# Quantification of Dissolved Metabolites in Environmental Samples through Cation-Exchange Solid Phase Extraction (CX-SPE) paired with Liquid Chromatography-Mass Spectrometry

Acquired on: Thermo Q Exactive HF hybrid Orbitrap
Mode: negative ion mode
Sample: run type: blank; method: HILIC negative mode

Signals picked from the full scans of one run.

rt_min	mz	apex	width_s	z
2.45	68.013	5.4e5	8	-
2.45	122.035	2.9e5	8	-
2.56	96.959	4.1e5	30	-
2.59	124.990	4.5e5	17	-
2.60	131.035	3.3e5	16	-
2.60	122.035	3.1e5	11	-
2.64	114.935	3.4e5	5	-
2.75	61.001	4.1e5	31	-
2.79	134.864	7.2e5	31	-
2.82	169.833	7.7e5	40	-
2.82	214.833	5.0e5	9	-
2.84	114.935	1.5e7	12	1
2.84	337.907	1.8e6	20	1
2.84	203.869	1.1e6	8	1
2.84	132.867	1.0e6	30	-
2.84	123.901	9.4e5	17	-
2.84	167.836	6.5e5	33	-
2.84	212.835	4.5e5	10	-
2.84	171.831	4.2e5	32	-
2.84	125.899	3.6e5	17	-
2.84	130.930	3.0e5	12	-
2.85	136.862	3.0e5	36	-
2.92	61.017	3.2e5	8	-
2.93	92.024	7.4e5	9	-
2.93	68.013	5.3e5	9	-
2.93	163.062	4.0e5	11	-
2.93	122.035	3.6e5	6	-
3.06	61.001	3.8e5	65	-
3.09	120.056	6.2e5	20	-
3.15	129.060	6.7e6	14	1
3.28	82.040	1.1e6	33	-
3.28	145.051	7.7e5	4	-
3.28	107.043	7.5e5	4	-
3.28	147.067	3.9e5	4	-
3.55	106.040	1.5e7	6	-
3.55	107.035	2.5e6	5	1
3.55	83.024	2.4e6	13	-
3.55	91.029	1.7e6	6	-
3.55	65.013	1.5e6	6	-
3.55	132.056	1.4e6	6	1
3.55	82.040	1.2e6	6	-
3.55	145.051	1.0e6	4	-
3.55	92.024	9.6e5	6	-
3.55	120.056	9.0e5	7	-
3.55	130.040	8.5e5	6	-
3.55	121.051	7.9e5	6	-
3.55	105.045	7.2e5	6	-
3.55	131.035	7.1e5	4	-
3.55	133.051	6.3e5	5	-
3.55	118.040	6.1e5	6	-
3.55	171.067	6.0e5	6	-
3.55	136.051	5.9e5	12	-
3.55	163.062	5.3e5	6	-
3.55	82.029	5.1e5	7	-
3.55	147.067	4.8e5	6	-
3.55	123.055	4.6e5	12	-
3.55	159.067	4.5e5	6	-
3.55	122.035	4.4e5	6	-
3.55	90.009	4.2e5	5	-
3.55	124.051	4.2e5	5	-
3.55	150.067	4.1e5	6	-
3.55	66.009	4.0e5	9	-
3.55	186.078	3.7e5	4	-
3.55	107.024	3.5e5	5	-
3.55	177.078	3.3e5	5	-
3.55	144.056	3.3e5	5	-
3.55	108.056	3.3e5	6	-
3.55	172.062	3.2e5	4	-
3.55	93.008	3.0e5	4	-
3.55	175.062	2.8e5	6	-
3.55	116.024	2.8e5	5	-
3.56	169.069	3.5e5	14	1
3.61	65.013	1.0e6	15	-
3.61	122.035	3.2e5	20	-
3.62	121.051	5.9e5	7	-
3.62	130.040	5.9e5	6	1
3.62	131.035	5.0e5	6	-
3.62	159.067	3.4e5	13	-
3.62	186.078	3.0e5	20	-
3.69	110.975	4.5e6	10	1
3.70	205.160	4.6e5	503	-
3.73	131.035	3.1e5	7	1
3.78	82.953	5.4e5	8	-
3.81	61.017	3.9e5	10	-
3.88	61.987	2.6e6	119	-
3.88	199.170	4.2e5	404	-
3.88	115.039	3.5e5	22	-
3.88	336.328	3.3e5	269	-
4.02	91.029	1.1e6	18	-
4.02	82.040	8.7e5	23	-
4.08	115.026	3.8e6	14	1
4.08	114.019	2.2e6	14	-
4.36	154.947	4.5e5	139	-
4.54	110.035	4.5e5	22	-
4.58	91.029	1.2e6	8	-
4.60	130.040	5.5e5	16	-
4.68	61.987	2.0e7	14	-
4.71	146.965	8.0e5	12	-
4.74	61.001	3.1e5	10	-
4.77	179.087	2.7e6	27	-
4.82	83.024	1.9e6	47	-
4.82	122.035	2.9e5	30	-
4.91	180.094	3.7e5	27	1
4.99	120.056	6.6e5	8	-
5.01	65.013	1.4e6	5	-
5.01	91.029	1.3e6	21	-
5.01	82.040	1.1e6	16	-
5.01	132.056	1.1e6	8	-
5.01	121.051	6.6e5	8	-
5.01	130.040	5.6e5	8	-
5.01	131.035	4.3e5	8	-
5.01	122.035	3.7e5	5	-
5.01	150.067	3.6e5	6	-
5.01	66.009	3.4e5	5	-
5.01	186.078	2.9e5	8	-
5.12	61.017	3.5e5	11	-
5.51	91.029	9.2e5	28	1
5.57	61.017	3.0e5	5	-
5.61	61.017	3.1e5	8	-
5.62	61.001	3.9e5	92	-
5.67	89.023	1.5e6	15	1
5.72	106.040	1.0e7	24	1
5.72	91.029	1.1e6	12	-
5.72	145.051	6.4e5	22	1
5.72	163.062	4.1e5	9	1
5.72	148.051	3.5e5	24	1
5.72	122.035	3.3e5	9	-
5.72	147.067	3.1e5	21	1
5.72	186.078	2.8e5	21	-
5.73	65.013	1.2e6	10	1
5.73	82.040	9.8e5	4	-
5.73	92.024	7.4e5	10	1
5.73	68.013	5.0e5	21	-
5.73	136.051	4.5e5	20	1
5.73	133.051	4.3e5	21	1
5.73	82.029	3.9e5	22	-
5.73	123.055	3.8e5	9	-
5.73	124.051	3.6e5	19	-
5.73	66.009	3.5e5	7	-
5.73	65.997	3.1e5	8	-
5.73	95.024	2.8e5	22	-
5.83	105.045	5.9e5	28	-
6.12	255.233	2.4e6	530	1
6.17	131.035	4.0e5	8	-
6.19	82.040	8.3e5	30	-
6.41	114.935	6.4e5	4	-
6.44	90.009	3.1e5	4	-
6.47	114.935	7.2e5	4	-
6.53	80.964	5.5e5	135	-
6.55	131.035	3.4e5	14	-
6.57	91.029	1.0e6	21	-
6.63	110.035	3.7e5	14	-
6.64	65.013	1.3e6	8	-
6.64	82.040	8.8e5	19	-
6.64	92.024	6.3e5	14	-
6.64	66.009	3.2e5	10	-
6.75	139.006	5.3e5	99	-
6.82	114.935	5.4e5	6	-
6.83	66.009	3.0e5	4	-
6.86	80.964	4.5e5	11	-
6.88	114.935	6.0e5	11	-
6.89	61.001	3.5e5	23	-
7.05	65.013	7.7e5	4	-
7.05	107.043	3.1e5	12	-
7.07	114.935	5.7e5	10	-
7.26	114.935	6.0e5	12	-
7.29	61.001	2.8e5	7	-
7.38	106.040	1.6e7	4	1
7.38	107.035	7.3e6	4	1
7.38	61.987	4.6e6	157	-
7.38	132.056	3.7e6	4	1
7.38	109.040	3.4e6	4	1
7.38	121.051	3.2e6	4	-
7.38	83.024	2.9e6	6	-
7.38	82.040	2.8e6	4	-
7.38	145.051	2.2e6	4	-
7.38	91.029	2.0e6	4	1
7.38	120.056	1.4e6	4	1
7.38	148.051	1.4e6	4	-
7.38	131.035	1.4e6	4	-
7.38	171.067	1.3e6	4	1
7.38	66.009	1.3e6	6	-
7.38	133.051	1.3e6	4	-
7.38	163.062	1.3e6	4	-
7.38	167.057	1.3e6	527	-
7.38	134.035	1.2e6	4	-
7.38	157.051	1.2e6	4	-
7.38	159.067	1.2e6	4	-
7.38	118.040	1.2e6	4	-
7.38	130.040	1.1e6	4	-
7.38	168.050	1.0e6	528	1
7.38	122.035	9.7e5	4	-
7.38	105.045	9.6e5	4	-
7.38	147.067	9.5e5	4	-
7.38	92.024	9.5e5	6	-
7.38	136.051	9.4e5	4	-
7.38	135.067	9.1e5	4	-
7.38	81.045	8.8e5	4	-
7.38	175.062	8.6e5	4	-
7.38	150.067	8.4e5	4	-
